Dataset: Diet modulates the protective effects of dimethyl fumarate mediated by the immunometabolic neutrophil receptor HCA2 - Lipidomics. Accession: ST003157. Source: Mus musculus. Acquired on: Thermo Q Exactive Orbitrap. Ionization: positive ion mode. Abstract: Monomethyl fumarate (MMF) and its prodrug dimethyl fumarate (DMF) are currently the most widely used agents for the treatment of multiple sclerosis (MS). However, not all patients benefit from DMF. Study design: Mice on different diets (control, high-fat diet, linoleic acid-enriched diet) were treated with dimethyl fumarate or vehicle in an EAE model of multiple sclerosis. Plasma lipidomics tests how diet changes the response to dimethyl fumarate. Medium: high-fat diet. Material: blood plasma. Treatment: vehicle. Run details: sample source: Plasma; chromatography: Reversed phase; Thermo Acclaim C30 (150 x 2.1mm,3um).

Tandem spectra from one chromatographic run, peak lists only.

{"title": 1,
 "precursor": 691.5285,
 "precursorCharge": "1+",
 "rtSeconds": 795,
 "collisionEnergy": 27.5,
 "mz": [691.530, 339.291, 353.248, 91.949, 91.955, 409.269, 361.272, 170.120, 89.894],
 "rel": [100, 9, 9, 7, 4, 3, 3, 3, 3]}

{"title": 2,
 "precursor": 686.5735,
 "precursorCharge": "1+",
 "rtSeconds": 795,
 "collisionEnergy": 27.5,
 "mz": [91.951, 339.289, 589.787, 638.354, 259.859, 63.077, 71.921, 60.981, 63.884, 67.924],
 "rel": [100, 38, 21, 21, 20, 14, 13, 13, 13, 13]}

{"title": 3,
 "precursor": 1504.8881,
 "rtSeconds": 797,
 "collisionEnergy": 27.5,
 "mz": [1197.801, 146.981, 772.066, 133.089, 854.590, 627.946, 169.246, 188.048, 155.618, 151.923],
 "rel": [100, 8, 7, 7, 7, 6, 6, 6, 6, 5]}

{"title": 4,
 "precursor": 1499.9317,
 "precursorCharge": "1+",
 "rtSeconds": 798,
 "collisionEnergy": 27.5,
 "mz": [204.088, 262.255, 186.078, 138.056, 144.066, 126.056, 630.615, 1405.720, 168.067, 612.616],
 "rel": [100, 51, 44, 21, 18, 18, 17, 17, 17, 16]}

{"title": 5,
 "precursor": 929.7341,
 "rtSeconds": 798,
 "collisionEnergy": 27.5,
 "mz": [570.550, 678.552, 91.952, 146.982, 86.097, 802.547, 219.176, 861.613, 142.027, 399.341],
 "rel": [100, 45, 36, 23, 19, 18, 13, 10, 10, 9]}

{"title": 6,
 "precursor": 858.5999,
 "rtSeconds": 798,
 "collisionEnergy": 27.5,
 "mz": [675.533, 146.982, 91.952, 86.097, 403.346, 642.413, 836.606, 207.935, 103.001, 145.884],
 "rel": [100, 62, 58, 49, 15, 15, 15, 14, 13, 13]}

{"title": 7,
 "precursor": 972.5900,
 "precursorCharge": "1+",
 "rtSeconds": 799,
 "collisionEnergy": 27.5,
 "mz": [91.952, 653.550, 146.983, 777.542, 86.097, 836.618, 822.540, 631.560, 73.952, 279.161],
 "rel": [100, 72, 62, 57, 32, 29, 24, 22, 21, 19]}

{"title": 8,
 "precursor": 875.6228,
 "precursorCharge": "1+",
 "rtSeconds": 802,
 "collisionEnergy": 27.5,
 "mz": [624.571, 748.565, 86.097, 146.982, 807.640, 184.074, 91.949, 559.775, 119.949, 198.986],
 "rel": [100, 50, 24, 17, 16, 12, 7, 3, 3, 3]}

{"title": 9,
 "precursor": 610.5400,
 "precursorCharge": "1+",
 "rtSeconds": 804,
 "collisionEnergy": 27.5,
 "mz": [610.542, 91.953, 346.336, 299.258, 356.398, 556.998, 86.947, 65.015],
 "rel": [100, 4, 3, 2, 1, 1, 1, 1]}

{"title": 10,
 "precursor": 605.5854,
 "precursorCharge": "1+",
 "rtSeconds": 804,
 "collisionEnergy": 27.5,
 "mz": [91.952, 95.086, 109.102, 299.258, 97.101, 570.552, 71.086, 83.086, 85.101, 57.070],
 "rel": [100, 67, 62, 58, 51, 51, 51, 48, 44, 44]}

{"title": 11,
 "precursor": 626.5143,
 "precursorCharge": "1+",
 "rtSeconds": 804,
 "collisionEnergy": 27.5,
 "mz": [262.254, 91.952, 280.264, 188.961, 311.689, 245.020, 315.113, 82.921],
 "rel": [100, 90, 30, 25, 24, 23, 22, 20]}

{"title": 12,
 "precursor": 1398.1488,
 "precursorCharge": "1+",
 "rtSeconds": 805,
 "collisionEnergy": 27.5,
 "mz": [146.982, 627.533, 751.525, 810.596, 605.549, 146.101, 623.210, 457.193, 270.079, 165.150],
 "rel": [100, 96, 45, 41, 33, 13, 12, 12, 12, 11]}

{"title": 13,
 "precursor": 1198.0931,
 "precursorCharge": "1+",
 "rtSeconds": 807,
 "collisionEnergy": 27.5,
 "mz": [610.542, 611.542, 91.953, 609.531, 574.351, 453.263, 280.837, 554.997],
 "rel": [100, 3, 3, 3, 1, 1, 1, 1]}

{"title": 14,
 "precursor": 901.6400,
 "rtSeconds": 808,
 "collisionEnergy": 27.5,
 "mz": [184.074, 650.593, 91.951, 774.572, 86.097, 833.649, 561.411, 755.126, 146.982],
 "rel": [100, 59, 44, 24, 21, 10, 7, 6, 6]}

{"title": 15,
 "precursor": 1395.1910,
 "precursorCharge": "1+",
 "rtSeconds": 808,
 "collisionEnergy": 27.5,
 "mz": [624.570, 748.563, 807.637, 800.948, 378.841, 830.560, 738.570, 918.857],
 "rel": [100, 72, 32, 27, 27, 26, 22, 22]}

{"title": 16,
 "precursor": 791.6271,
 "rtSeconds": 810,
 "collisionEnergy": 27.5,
 "mz": [184.074, 264.269, 265.273, 185.077, 186.078, 91.952, 262.254, 252.270, 282.280, 283.283],
 "rel": [100, 95, 52, 35, 21, 12, 9, 9, 8, 6]}

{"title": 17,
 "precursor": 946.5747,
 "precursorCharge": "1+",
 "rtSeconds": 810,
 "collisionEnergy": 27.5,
 "mz": [146.982, 627.532, 751.516, 810.588, 91.951, 886.768, 819.984, 355.927, 605.548, 673.061],
 "rel": [100, 81, 47, 44, 34, 33, 33, 33, 33, 33]}

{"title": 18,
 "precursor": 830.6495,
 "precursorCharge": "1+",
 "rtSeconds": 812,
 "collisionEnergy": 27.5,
 "mz": [830.651, 91.951, 184.074, 650.583, 668.603, 791.713, 185.079, 114.891, 352.141, 309.281],
 "rel": [100, 2, 1, 1, 1, 1, 1, 1, 1, 1]}

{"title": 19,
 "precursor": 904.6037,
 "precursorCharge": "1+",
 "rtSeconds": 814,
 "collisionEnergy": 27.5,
 "mz": [146.982, 653.549, 777.538, 836.604, 86.097, 91.954, 631.562, 384.970, 139.180, 129.937],
 "rel": [100, 88, 41, 37, 35, 34, 26, 12, 10, 9]}

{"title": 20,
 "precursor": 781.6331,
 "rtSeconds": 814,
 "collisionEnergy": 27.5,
 "mz": [184.074, 185.077, 91.949, 91.954, 146.982, 86.097, 701.522, 527.766, 254.817, 244.956],
 "rel": [100, 15, 8, 7, 7, 5, 5, 5, 5, 4]}

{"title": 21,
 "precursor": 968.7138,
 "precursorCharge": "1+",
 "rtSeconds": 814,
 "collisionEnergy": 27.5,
 "mz": [361.274, 219.175, 91.951, 533.545, 95.086, 67.055],
 "rel": [100, 85, 79, 56, 47, 40]}

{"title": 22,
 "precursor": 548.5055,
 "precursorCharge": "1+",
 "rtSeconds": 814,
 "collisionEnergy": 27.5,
 "mz": [91.950, 494.676, 417.051, 391.330, 272.708, 238.265, 212.244, 95.038],
 "rel": [100, 30, 29, 28, 27, 26, 24, 23]}

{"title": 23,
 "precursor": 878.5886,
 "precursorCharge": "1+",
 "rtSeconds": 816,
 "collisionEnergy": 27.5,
 "mz": [146.982, 627.534, 86.097, 751.523, 91.953, 605.551, 810.595, 184.074, 720.424, 513.326],
 "rel": [100, 63, 42, 36, 22, 20, 20, 16, 15, 11]}

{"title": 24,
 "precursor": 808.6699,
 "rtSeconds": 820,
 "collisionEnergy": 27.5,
 "mz": [184.074, 146.982, 625.588, 86.097, 264.270, 91.950, 262.255, 749.570, 455.253, 255.755],
 "rel": [100, 38, 30, 30, 19, 13, 9, 8, 3, 3]}

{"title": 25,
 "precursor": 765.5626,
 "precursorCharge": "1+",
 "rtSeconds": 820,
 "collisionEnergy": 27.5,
 "mz": [235.091, 203.119, 709.495, 236.099, 91.954, 120.081, 85.053, 152.053, 184.075, 694.858],
 "rel": [100, 78, 67, 56, 49, 31, 26, 21, 20, 19]}

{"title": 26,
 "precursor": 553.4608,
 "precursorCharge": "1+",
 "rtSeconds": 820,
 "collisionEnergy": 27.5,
 "mz": [553.460, 91.952, 535.777, 287.298, 159.992],
 "rel": [100, 56, 26, 25, 24]}

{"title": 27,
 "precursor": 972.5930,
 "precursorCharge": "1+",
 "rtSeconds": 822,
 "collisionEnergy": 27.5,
 "mz": [91.950, 146.982, 653.547, 777.540, 91.956, 839.609, 309.283, 86.097, 518.169, 110.930],
 "rel": [100, 99, 98, 55, 39, 33, 33, 32, 25, 21]}

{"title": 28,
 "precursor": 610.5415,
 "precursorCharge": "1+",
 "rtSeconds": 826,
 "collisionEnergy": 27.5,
 "mz": [610.542, 91.953, 584.540, 190.041, 576.264, 516.026, 348.109],
 "rel": [100, 71, 20, 19, 19, 17, 16]}

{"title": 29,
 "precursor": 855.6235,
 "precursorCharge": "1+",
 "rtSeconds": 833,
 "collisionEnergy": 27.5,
 "mz": [91.949, 184.074, 659.264, 341.375, 303.244, 495.009, 71.087, 581.616, 170.078, 62.908],
 "rel": [100, 58, 33, 33, 32, 30, 29, 29, 28, 28]}

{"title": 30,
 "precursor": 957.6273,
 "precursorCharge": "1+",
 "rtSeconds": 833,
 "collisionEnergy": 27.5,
 "mz": [638.583, 91.948, 762.575, 91.955, 758.422, 86.097, 937.433, 392.953, 702.629, 377.130],
 "rel": [100, 77, 69, 47, 32, 29, 29, 28, 28, 26]}

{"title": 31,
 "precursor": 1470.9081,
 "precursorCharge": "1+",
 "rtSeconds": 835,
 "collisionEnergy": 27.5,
 "mz": [204.087, 264.269, 186.077, 126.055, 144.066, 138.055, 290.087, 618.619, 168.066, 282.280],
 "rel": [100, 76, 54, 27, 23, 21, 15, 13, 11, 10]}

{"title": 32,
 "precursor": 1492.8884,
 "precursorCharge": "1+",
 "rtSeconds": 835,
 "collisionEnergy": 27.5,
 "mz": [1185.799, 982.717, 1448.884, 1186.061, 1186.797],
 "rel": [100, 9, 4, 2, 1]}

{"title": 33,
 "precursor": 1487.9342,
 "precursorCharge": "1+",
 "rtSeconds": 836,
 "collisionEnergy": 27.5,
 "mz": [204.087, 264.269, 186.077, 126.055, 144.066, 138.055, 290.088, 618.623, 168.066, 366.140],
 "rel": [100, 59, 45, 19, 16, 16, 16, 15, 7, 6]}

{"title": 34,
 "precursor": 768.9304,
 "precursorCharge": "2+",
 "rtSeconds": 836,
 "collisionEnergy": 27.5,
 "mz": [1185.798, 352.062, 184.074, 1186.802, 768.933, 1514.842, 982.714, 132.988, 131.755, 242.064],
 "rel": [100, 75, 33, 26, 21, 10, 8, 7, 5, 4]}

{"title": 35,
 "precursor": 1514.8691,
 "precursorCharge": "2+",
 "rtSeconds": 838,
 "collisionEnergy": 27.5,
 "mz": [1185.801, 1514.875, 1496.859, 1293.783, 352.064, 2922.531, 2764.021, 2921.364, 669.973, 282.135],
 "rel": [100, 32, 16, 16, 12, 9, 9, 8, 7, 6]}

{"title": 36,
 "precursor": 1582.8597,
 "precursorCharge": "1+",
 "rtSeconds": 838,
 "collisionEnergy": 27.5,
 "mz": [1185.802, 1004.699, 1417.966, 859.621, 901.706, 205.178, 283.517, 331.773, 238.282, 218.983],
 "rel": [100, 34, 24, 24, 22, 17, 17, 16, 15, 14]}

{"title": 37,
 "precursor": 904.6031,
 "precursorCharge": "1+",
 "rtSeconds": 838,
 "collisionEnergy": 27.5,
 "mz": [146.982, 91.952, 653.546, 86.097, 777.553, 836.621, 406.790, 378.076, 140.031],
 "rel": [100, 84, 63, 45, 35, 24, 19, 18, 15]}

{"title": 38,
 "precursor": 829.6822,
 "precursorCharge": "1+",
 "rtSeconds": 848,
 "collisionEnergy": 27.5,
 "mz": [184.074, 91.954, 86.097, 381.041, 173.167, 417.333, 561.743, 90.086],
 "rel": [100, 6, 3, 2, 2, 2, 2, 2]}

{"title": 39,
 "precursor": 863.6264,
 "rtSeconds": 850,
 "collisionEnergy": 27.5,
 "mz": [612.570, 736.565, 91.954, 146.983, 86.097, 184.074, 91.948, 609.709, 795.628, 387.844],
 "rel": [100, 80, 37, 35, 33, 26, 23, 18, 16, 14]}

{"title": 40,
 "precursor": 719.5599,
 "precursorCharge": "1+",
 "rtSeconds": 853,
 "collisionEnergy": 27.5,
 "mz": [91.952, 719.557, 97.099, 690.177, 323.657, 126.922, 119.983],
 "rel": [100, 95, 30, 29, 26, 26, 25]}

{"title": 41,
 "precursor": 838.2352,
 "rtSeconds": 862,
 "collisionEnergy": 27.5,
 "mz": [184.074, 357.071, 91.058, 91.955, 91.949, 185.078, 356.074, 768.793, 598.818, 240.097],
 "rel": [100, 13, 12, 10, 8, 6, 6, 6, 5, 5]}

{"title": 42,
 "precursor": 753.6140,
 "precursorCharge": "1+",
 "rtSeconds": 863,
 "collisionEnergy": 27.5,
 "mz": [184.074, 91.953, 220.962, 185.163, 167.986, 485.423],
 "rel": [100, 16, 5, 5, 5, 5]}

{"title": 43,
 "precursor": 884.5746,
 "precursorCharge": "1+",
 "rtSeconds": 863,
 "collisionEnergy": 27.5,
 "mz": [884.578, 91.953, 261.806, 826.569, 315.019, 243.994, 153.072],
 "rel": [100, 69, 21, 21, 17, 16, 14]}

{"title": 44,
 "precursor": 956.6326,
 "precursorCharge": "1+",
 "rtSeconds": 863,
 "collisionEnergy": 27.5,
 "mz": [705.577, 91.954, 146.982, 91.948, 86.097, 829.572, 927.348, 888.645],
 "rel": [100, 86, 78, 43, 38, 36, 35, 33]}

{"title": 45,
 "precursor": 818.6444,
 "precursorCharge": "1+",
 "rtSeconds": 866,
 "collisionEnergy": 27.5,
 "mz": [184.074, 818.648, 91.949, 91.955, 402.344, 437.139, 277.036, 456.317],
 "rel": [100, 56, 14, 13, 8, 7, 7, 6]}

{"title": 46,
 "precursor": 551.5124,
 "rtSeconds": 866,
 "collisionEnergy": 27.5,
 "mz": [95.086, 91.948, 91.954, 71.086, 150.064, 149.061, 57.070, 85.102, 108.053, 151.067],
 "rel": [100, 91, 89, 87, 70, 68, 64, 62, 58, 52]}

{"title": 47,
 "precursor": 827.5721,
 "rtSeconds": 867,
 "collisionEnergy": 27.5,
 "mz": [827.574, 184.074, 91.954, 167.981, 91.948, 185.077, 644.600, 86.097, 201.820, 185.992],
 "rel": [100, 93, 47, 31, 26, 23, 16, 15, 15, 15]}

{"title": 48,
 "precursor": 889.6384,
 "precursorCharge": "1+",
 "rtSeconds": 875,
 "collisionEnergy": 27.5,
 "mz": [638.588, 762.581, 146.982, 86.097, 821.645, 91.954, 91.948, 714.531, 249.861, 820.724],
 "rel": [100, 58, 28, 27, 21, 14, 13, 9, 8, 8]}

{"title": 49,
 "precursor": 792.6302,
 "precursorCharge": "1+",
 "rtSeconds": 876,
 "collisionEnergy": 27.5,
 "mz": [792.635, 184.074, 91.952, 88.070, 778.977, 311.897, 236.974, 87.009, 134.934, 127.934],
 "rel": [100, 80, 21, 8, 5, 5, 5, 5, 5, 5]}

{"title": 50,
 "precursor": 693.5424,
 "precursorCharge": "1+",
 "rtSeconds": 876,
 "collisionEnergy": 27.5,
 "mz": [693.548, 91.949, 91.955, 137.486, 146.452, 73.717, 71.348, 63.378, 74.592, 50.369],
 "rel": [100, 99, 69, 37, 32, 32, 30, 28, 28, 27]}

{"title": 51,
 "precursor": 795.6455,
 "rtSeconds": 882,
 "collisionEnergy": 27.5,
 "mz": [184.074, 91.955, 91.948, 185.077, 612.575, 146.983, 272.174, 86.097, 665.721, 773.492],
 "rel": [100, 11, 8, 8, 7, 6, 5, 5, 5, 4]}

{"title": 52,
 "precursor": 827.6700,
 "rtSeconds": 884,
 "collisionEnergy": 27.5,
 "mz": [184.074, 185.077, 91.949, 186.079, 91.955, 86.097, 779.413, 86.032, 813.629, 297.752],
 "rel": [100, 20, 8, 7, 4, 3, 3, 3, 2, 2]}

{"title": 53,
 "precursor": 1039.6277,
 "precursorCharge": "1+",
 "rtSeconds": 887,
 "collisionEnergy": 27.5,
 "mz": [652.603, 776.595, 835.672, 91.952, 86.097, 146.982, 985.582, 806.047, 881.782, 846.911],
 "rel": [100, 83, 25, 23, 18, 12, 6, 6, 6, 5]}

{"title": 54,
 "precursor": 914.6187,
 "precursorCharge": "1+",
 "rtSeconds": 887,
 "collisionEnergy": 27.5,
 "mz": [787.560, 91.951, 146.983, 86.097, 663.568, 571.306, 435.125, 208.249, 907.439, 554.921],
 "rel": [100, 84, 66, 58, 43, 32, 24, 23, 22, 20]}

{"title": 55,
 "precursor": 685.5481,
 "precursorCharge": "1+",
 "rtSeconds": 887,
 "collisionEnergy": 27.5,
 "mz": [91.954, 91.948, 615.436, 242.026, 376.312, 405.825, 97.047, 91.908, 94.917],
 "rel": [100, 84, 43, 43, 42, 41, 35, 35, 33]}

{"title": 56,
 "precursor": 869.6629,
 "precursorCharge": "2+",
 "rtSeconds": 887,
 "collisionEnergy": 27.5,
 "mz": [184.074, 185.077, 1699.649, 683.650, 186.078, 264.543, 739.890, 261.017, 209.727, 150.610],
 "rel": [100, 16, 15, 14, 13, 13, 12, 11, 10, 9]}

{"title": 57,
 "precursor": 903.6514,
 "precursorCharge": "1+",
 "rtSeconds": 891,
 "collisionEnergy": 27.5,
 "mz": [652.602, 776.596, 86.097, 835.669, 146.982, 184.074, 612.611, 91.950, 630.622],
 "rel": [100, 57, 23, 14, 13, 2, 2, 2, 2]}

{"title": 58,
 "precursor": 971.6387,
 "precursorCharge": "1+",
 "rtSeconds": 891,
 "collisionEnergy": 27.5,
 "mz": [652.603, 776.596, 86.097, 835.661, 91.954, 146.982, 91.948, 488.804, 899.937],
 "rel": [100, 44, 14, 14, 9, 8, 8, 5, 5]}

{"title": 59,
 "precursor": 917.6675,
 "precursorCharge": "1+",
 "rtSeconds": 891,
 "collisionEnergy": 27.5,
 "mz": [652.604, 776.598, 184.074, 91.953, 86.097, 146.983, 835.652, 112.995, 441.443, 745.456],
 "rel": [100, 56, 48, 29, 24, 12, 11, 9, 9, 8]}

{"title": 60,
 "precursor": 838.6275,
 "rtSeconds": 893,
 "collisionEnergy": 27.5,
 "mz": [655.613, 184.074, 779.606, 146.982, 654.610, 86.097, 653.606, 778.594, 87.100, 148.986],
 "rel": [100, 51, 39, 38, 38, 35, 25, 8, 8, 5]}

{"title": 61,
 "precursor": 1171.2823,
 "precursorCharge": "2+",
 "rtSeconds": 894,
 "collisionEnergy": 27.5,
 "mz": [1199.815, 1200.830, 652.603, 1813.627, 908.422, 634.561, 664.890, 757.496, 575.648, 580.794],
 "rel": [100, 61, 39, 29, 27, 25, 24, 23, 23, 23]}

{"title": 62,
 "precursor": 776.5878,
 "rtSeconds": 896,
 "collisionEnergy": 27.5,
 "mz": [184.074, 652.604, 352.062, 146.982, 239.095, 185.077, 241.093, 167.056, 225.045, 186.079],
 "rel": [100, 51, 19, 19, 18, 18, 16, 11, 10, 10]}

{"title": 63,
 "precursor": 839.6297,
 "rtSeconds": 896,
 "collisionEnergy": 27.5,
 "mz": [184.074, 146.982, 91.949, 656.620, 86.097, 655.612, 654.608, 780.605, 91.956, 634.588],
 "rel": [100, 47, 36, 30, 24, 23, 15, 13, 11, 10]}

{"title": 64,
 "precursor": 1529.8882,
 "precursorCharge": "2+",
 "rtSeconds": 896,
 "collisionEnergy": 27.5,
 "mz": [1200.827, 1199.811, 1529.885, 352.062, 517.947, 1754.371, 464.696, 725.278, 453.978, 379.398],
 "rel": [100, 49, 31, 16, 13, 12, 12, 12, 11, 10]}

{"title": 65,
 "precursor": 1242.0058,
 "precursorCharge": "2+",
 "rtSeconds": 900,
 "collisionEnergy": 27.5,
 "mz": [652.603, 776.595, 835.670, 653.607, 777.599, 836.672, 911.165, 456.427, 426.445, 284.323],
 "rel": [100, 92, 44, 31, 27, 16, 3, 3, 3, 2]}

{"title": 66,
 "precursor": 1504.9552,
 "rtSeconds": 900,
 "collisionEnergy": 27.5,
 "mz": [204.087, 264.270, 186.077, 205.091, 265.272, 126.056, 138.055, 144.066, 1494.174, 652.599],
 "rel": [100, 69, 56, 32, 30, 27, 22, 20, 14, 13]}

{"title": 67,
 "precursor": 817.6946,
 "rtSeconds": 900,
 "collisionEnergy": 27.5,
 "mz": [184.074, 185.078, 186.079, 86.097, 125.000],
 "rel": [100, 17, 5, 4, 1]}

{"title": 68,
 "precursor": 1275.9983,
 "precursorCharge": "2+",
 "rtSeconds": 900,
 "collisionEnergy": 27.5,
 "mz": [652.602, 776.596, 835.669, 777.596, 653.612, 836.680, 1758.091, 2428.213, 1717.621, 2328.252],
 "rel": [100, 93, 67, 36, 22, 16, 10, 9, 9, 8]}

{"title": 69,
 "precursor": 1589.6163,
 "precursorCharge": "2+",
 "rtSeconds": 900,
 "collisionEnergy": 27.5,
 "mz": [652.605, 776.594, 835.674, 653.608, 777.605, 836.670, 1199.815, 2007.625, 778.607, 887.149],
 "rel": [100, 83, 69, 40, 40, 26, 21, 15, 14, 13]}

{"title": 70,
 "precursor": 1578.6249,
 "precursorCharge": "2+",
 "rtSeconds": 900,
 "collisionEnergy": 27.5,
 "mz": [652.601, 776.597, 1199.824, 653.609, 1200.827, 777.606, 835.682, 836.678, 778.607, 2601.052],
 "rel": [100, 93, 80, 62, 58, 58, 52, 47, 21, 21]}

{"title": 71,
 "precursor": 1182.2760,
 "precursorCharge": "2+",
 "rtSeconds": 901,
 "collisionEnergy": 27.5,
 "mz": [652.605, 1199.816, 776.593, 1200.823, 653.608, 1529.887, 777.598, 1528.874, 835.677, 352.066],
 "rel": [100, 83, 68, 61, 37, 32, 31, 27, 26, 17]}

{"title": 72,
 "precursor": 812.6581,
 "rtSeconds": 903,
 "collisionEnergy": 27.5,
 "mz": [146.982, 184.074, 86.097, 629.540, 607.568, 753.552, 469.272, 628.595, 71.086, 185.078],
 "rel": [100, 58, 33, 25, 20, 9, 5, 5, 4, 4]}

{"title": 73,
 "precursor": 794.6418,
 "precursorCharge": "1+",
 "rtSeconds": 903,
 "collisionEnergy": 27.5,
 "mz": [184.074, 91.949, 185.078, 264.269, 91.955, 186.079, 86.097, 506.722, 737.737, 307.912],
 "rel": [100, 7, 6, 6, 5, 4, 3, 3, 3, 2]}

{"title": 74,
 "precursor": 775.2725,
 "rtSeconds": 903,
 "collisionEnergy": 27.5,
 "mz": [184.074, 239.095, 167.056, 240.097, 225.044, 241.092, 185.077, 299.062, 91.954, 226.045],
 "rel": [100, 24, 13, 12, 11, 10, 9, 9, 8, 6]}

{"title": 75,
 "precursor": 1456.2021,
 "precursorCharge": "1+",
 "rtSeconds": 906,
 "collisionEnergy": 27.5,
 "mz": [652.603, 776.593, 626.584, 750.577, 835.669, 146.982, 1101.901, 706.319, 384.307, 494.703],
 "rel": [100, 73, 55, 49, 29, 26, 18, 15, 14, 13]}

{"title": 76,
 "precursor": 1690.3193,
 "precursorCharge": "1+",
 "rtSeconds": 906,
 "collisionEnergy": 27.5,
 "mz": [626.584, 750.578, 776.601, 652.605, 751.585, 810.664, 777.597, 627.593, 835.664, 809.651],
 "rel": [100, 88, 68, 67, 53, 43, 33, 30, 29, 29]}

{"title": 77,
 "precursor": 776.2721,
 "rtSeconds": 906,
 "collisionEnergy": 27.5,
 "mz": [184.074, 91.950, 185.078, 241.093, 225.044, 239.097, 352.065, 146.982, 652.601, 91.956],
 "rel": [100, 27, 16, 13, 11, 11, 11, 11, 10, 9]}

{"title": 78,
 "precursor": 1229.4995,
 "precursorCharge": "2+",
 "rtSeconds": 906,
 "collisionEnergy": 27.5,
 "mz": [776.593, 652.598, 626.588, 750.584, 835.677, 809.653, 777.603, 653.605, 810.652, 654.272],
 "rel": [100, 88, 64, 52, 45, 41, 37, 19, 17, 13]}

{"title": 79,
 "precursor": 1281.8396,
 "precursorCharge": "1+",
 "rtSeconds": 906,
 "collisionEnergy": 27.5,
 "mz": [264.269, 91.953, 626.582, 750.581, 810.661, 691.229, 426.390, 200.194, 212.791],
 "rel": [100, 71, 29, 17, 16, 15, 15, 12, 12]}

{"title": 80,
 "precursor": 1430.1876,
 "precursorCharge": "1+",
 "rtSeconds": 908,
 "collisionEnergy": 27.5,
 "mz": [626.586, 750.582, 809.651, 146.983, 751.585, 750.469, 624.922],
 "rel": [100, 77, 27, 10, 7, 7, 5]}

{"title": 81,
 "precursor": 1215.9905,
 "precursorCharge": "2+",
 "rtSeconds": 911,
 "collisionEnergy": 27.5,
 "mz": [750.580, 626.586, 809.654, 776.594, 652.601, 751.586, 835.667, 627.591, 810.664, 1406.318],
 "rel": [100, 90, 55, 44, 42, 37, 19, 19, 16, 16]}

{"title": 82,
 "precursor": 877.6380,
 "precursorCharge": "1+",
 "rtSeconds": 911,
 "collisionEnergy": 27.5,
 "mz": [626.587, 750.580, 184.074, 86.097, 146.982, 809.652, 91.952, 185.077, 586.591, 604.602],
 "rel": [100, 64, 42, 24, 15, 14, 7, 4, 2, 1]}

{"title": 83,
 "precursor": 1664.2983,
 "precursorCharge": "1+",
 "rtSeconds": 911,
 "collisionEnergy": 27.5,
 "mz": [750.582, 626.591, 809.655, 1530.152, 421.503, 576.775, 198.088, 142.605, 146.982, 130.898],
 "rel": [100, 95, 38, 16, 13, 13, 10, 9, 8, 8]}

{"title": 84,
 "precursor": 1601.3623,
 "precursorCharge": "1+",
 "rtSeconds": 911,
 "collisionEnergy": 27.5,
 "mz": [184.074, 626.592, 751.580, 627.591, 1211.535, 146.982, 647.530, 491.466, 262.344, 124.999],
 "rel": [100, 20, 15, 14, 11, 9, 9, 7, 6, 6]}

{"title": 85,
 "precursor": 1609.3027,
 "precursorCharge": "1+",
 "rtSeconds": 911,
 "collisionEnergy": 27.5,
 "mz": [626.586, 750.584, 809.657, 627.585, 184.074, 763.556, 827.428, 344.295, 169.288, 169.087],
 "rel": [100, 62, 33, 24, 19, 14, 14, 12, 9, 9]}

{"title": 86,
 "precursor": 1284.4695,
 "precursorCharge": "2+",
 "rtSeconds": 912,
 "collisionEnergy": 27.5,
 "mz": [809.661, 750.585, 626.586, 1374.314, 270.241, 185.864, 228.610, 262.387, 193.685],
 "rel": [100, 75, 59, 35, 29, 27, 25, 24, 24]}

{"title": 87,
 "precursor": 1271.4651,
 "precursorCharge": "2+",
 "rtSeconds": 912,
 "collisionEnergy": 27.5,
 "mz": [750.582, 626.586, 809.656, 751.576, 627.592, 810.653, 2093.607, 2492.446, 1301.351, 1652.541],
 "rel": [100, 71, 65, 29, 27, 21, 21, 20, 18, 17]}

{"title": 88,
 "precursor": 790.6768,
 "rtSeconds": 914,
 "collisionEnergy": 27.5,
 "mz": [184.074, 185.078, 86.097, 186.078, 125.000, 60.081],
 "rel": [100, 6, 4, 4, 1, 1]}

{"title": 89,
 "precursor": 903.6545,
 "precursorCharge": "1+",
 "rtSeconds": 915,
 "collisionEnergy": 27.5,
 "mz": [652.602, 776.593, 91.949, 86.097, 835.667, 146.983, 184.073, 620.565, 170.178, 343.031],
 "rel": [100, 46, 19, 16, 13, 12, 11, 6, 6, 6]}

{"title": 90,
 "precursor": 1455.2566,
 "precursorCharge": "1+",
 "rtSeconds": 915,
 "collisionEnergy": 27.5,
 "mz": [626.584, 750.585, 809.658, 1325.546, 146.982, 543.412, 218.746, 110.050, 102.961],
 "rel": [100, 74, 19, 13, 12, 11, 11, 10, 10]}

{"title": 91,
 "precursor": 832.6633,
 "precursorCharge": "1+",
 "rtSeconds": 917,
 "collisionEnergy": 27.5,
 "mz": [832.667, 91.953, 184.074, 649.517, 91.948, 652.604, 146.983, 228.047, 169.879],
 "rel": [100, 1, 1, 1, 1, 1, 1, 1, 1]}

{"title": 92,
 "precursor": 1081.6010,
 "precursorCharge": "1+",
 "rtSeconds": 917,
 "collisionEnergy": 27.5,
 "mz": [750.583, 626.588, 809.644, 91.955, 91.948, 86.097, 309.282, 1021.980, 146.982, 1033.614],
 "rel": [100, 89, 36, 33, 30, 19, 17, 14, 14, 13]}

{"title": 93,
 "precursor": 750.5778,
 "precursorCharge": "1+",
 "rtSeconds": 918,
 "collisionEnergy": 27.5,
 "mz": [626.585, 91.953, 146.983, 184.074, 91.948, 234.960, 189.138, 640.859, 349.171, 309.968],
 "rel": [100, 65, 50, 46, 35, 26, 23, 22, 21, 20]}

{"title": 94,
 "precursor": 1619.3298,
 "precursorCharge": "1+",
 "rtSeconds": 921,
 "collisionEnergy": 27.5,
 "mz": [626.591, 750.580, 627.592, 751.579, 419.681, 233.593, 162.077, 124.878, 137.801, 136.619],
 "rel": [100, 70, 57, 45, 33, 23, 19, 19, 19, 18]}

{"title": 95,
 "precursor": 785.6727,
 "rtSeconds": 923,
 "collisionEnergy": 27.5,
 "mz": [184.074, 264.269, 265.273, 91.953, 532.718, 476.419, 266.166, 169.135, 57.070],
 "rel": [100, 71, 35, 33, 11, 10, 10, 9, 8]}

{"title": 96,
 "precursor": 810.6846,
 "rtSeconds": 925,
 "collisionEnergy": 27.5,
 "mz": [184.074, 627.591, 86.097, 751.582, 146.982, 264.270, 626.587, 91.949, 627.486, 587.600],
 "rel": [100, 47, 16, 15, 14, 14, 5, 3, 2, 1]}

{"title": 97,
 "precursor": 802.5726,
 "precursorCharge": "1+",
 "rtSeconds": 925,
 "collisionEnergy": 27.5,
 "mz": [184.074, 802.574, 185.078, 186.079, 91.949, 167.980, 86.097, 91.955, 185.992, 794.829],
 "rel": [100, 30, 20, 8, 7, 6, 6, 5, 4, 3]}

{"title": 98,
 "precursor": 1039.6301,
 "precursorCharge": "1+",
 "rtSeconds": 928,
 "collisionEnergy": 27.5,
 "mz": [776.589, 652.604, 835.663, 91.953, 86.097, 309.278, 81.058, 680.564, 246.001, 366.847],
 "rel": [100, 93, 46, 39, 18, 18, 17, 17, 16, 14]}

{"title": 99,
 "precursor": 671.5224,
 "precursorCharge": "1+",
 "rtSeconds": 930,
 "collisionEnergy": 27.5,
 "mz": [671.525, 91.954, 585.451, 567.441, 529.388, 615.461, 391.894, 136.845, 57.070],
 "rel": [100, 16, 15, 12, 12, 7, 6, 5, 5]}

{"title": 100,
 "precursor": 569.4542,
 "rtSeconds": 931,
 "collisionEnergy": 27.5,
 "mz": [569.457, 513.392, 512.381, 91.949, 162.969, 311.755],
 "rel": [100, 18, 15, 14, 9, 8]}

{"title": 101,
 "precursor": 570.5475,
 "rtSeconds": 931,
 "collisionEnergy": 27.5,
 "mz": [95.086, 71.086, 570.547, 91.952, 85.101, 57.070, 81.070, 83.086, 109.102, 514.391],
 "rel": [100, 99, 96, 82, 81, 79, 74, 69, 63, 46]}

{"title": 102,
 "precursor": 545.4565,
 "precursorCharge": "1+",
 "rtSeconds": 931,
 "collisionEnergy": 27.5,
 "mz": [545.458, 91.949, 275.953, 219.100, 214.795, 81.879],
 "rel": [100, 22, 9, 9, 7, 6]}

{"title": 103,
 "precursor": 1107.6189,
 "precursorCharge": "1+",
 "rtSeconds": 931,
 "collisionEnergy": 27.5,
 "mz": [652.601, 776.598, 835.662, 91.955, 91.948, 146.983, 515.809, 513.493, 656.836, 86.097],
 "rel": [100, 70, 43, 38, 36, 20, 16, 15, 15, 15]}

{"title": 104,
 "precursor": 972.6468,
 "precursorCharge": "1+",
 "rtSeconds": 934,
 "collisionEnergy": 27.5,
 "mz": [653.606, 777.599, 91.949, 836.666, 652.603, 86.097, 125.156, 146.983, 490.679, 311.078],
 "rel": [100, 47, 33, 20, 16, 15, 13, 12, 11, 10]}

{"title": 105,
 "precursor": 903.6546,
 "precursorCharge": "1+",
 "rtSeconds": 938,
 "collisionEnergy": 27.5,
 "mz": [652.603, 184.074, 776.596, 86.097, 146.982, 835.669, 91.952, 185.077, 652.710, 885.298],
 "rel": [100, 59, 57, 24, 13, 13, 9, 5, 3, 2]}

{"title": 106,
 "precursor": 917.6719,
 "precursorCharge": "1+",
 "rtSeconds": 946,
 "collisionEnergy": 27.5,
 "mz": [666.615, 652.602, 89.060, 735.063, 91.948, 146.982, 282.353, 91.953, 645.140, 92.043],
 "rel": [100, 54, 47, 45, 41, 40, 39, 38, 37, 31]}

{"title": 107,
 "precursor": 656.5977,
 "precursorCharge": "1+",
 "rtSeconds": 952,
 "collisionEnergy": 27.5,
 "mz": [656.599, 91.949, 91.955, 532.176, 258.287, 541.157, 236.180, 69.941],
 "rel": [100, 15, 11, 8, 7, 6, 6, 5]}

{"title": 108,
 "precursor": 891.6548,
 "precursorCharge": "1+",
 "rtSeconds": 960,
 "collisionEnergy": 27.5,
 "mz": [640.603, 764.596, 86.097, 823.669, 146.982, 91.949, 84.955, 618.618, 184.073, 775.740],
 "rel": [100, 65, 27, 17, 16, 4, 3, 3, 1, 1]}

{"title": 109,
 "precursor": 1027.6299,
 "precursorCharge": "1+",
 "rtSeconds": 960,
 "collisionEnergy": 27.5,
 "mz": [764.596, 640.601, 823.665, 91.953, 86.097, 146.983, 764.469, 84.955, 400.710, 229.065],
 "rel": [100, 83, 46, 26, 21, 9, 8, 7, 6, 5]}

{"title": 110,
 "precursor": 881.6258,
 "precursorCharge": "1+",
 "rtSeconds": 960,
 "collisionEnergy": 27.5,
 "mz": [640.606, 764.592, 91.952, 184.075, 823.669, 146.983, 86.097, 490.931, 426.673, 286.930],
 "rel": [100, 83, 56, 28, 27, 23, 20, 17, 15, 15]}

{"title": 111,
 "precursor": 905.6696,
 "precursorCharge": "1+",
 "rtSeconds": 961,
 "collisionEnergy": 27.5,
 "mz": [184.074, 640.601, 764.590, 86.097, 91.952, 185.078, 146.982, 710.656, 554.818, 778.612],
 "rel": [100, 39, 23, 17, 13, 10, 8, 6, 6, 6]}

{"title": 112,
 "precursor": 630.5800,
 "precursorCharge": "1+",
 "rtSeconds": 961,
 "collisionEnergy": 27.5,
 "mz": [630.582, 262.253, 91.953, 70.064, 91.948, 310.294, 592.555, 248.729, 72.089],
 "rel": [100, 20, 18, 7, 6, 6, 6, 5, 5]}

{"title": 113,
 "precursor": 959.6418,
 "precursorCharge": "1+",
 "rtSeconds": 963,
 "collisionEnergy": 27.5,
 "mz": [640.603, 764.594, 86.097, 823.666, 146.982, 91.953, 84.955, 500.666, 540.014, 147.822],
 "rel": [100, 67, 27, 20, 19, 16, 5, 4, 4, 4]}

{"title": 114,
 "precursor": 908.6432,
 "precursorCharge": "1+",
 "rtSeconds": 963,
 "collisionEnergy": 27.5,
 "mz": [640.605, 764.595, 91.951, 86.097, 823.660, 184.075, 146.982, 839.706, 494.592, 230.084],
 "rel": [100, 70, 69, 23, 18, 16, 14, 13, 12, 11]}

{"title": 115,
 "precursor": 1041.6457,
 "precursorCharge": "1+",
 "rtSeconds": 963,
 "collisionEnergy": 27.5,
 "mz": [640.602, 764.600, 91.949, 91.955, 86.097, 823.661, 639.140, 114.867, 898.381, 679.104],
 "rel": [100, 97, 37, 36, 34, 27, 22, 21, 20, 20]}

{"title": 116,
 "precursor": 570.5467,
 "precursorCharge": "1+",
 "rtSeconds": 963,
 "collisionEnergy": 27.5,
 "mz": [570.546, 91.950, 95.086, 57.070, 69.070, 71.086, 81.070, 109.102, 67.054, 91.955],
 "rel": [100, 87, 79, 62, 55, 54, 43, 35, 35, 31]}

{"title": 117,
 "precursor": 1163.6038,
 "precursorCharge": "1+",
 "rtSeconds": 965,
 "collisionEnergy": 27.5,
 "mz": [764.592, 823.675, 640.604, 91.952, 86.097, 634.530, 649.212, 1149.600, 1135.348, 260.889],
 "rel": [100, 85, 83, 33, 25, 21, 16, 16, 15, 15]}

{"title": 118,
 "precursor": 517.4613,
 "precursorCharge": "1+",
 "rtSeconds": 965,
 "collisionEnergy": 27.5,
 "mz": [517.464, 91.951, 191.108, 163.112, 424.409, 57.070, 283.914, 79.066],
 "rel": [100, 24, 7, 7, 6, 6, 6, 5]}
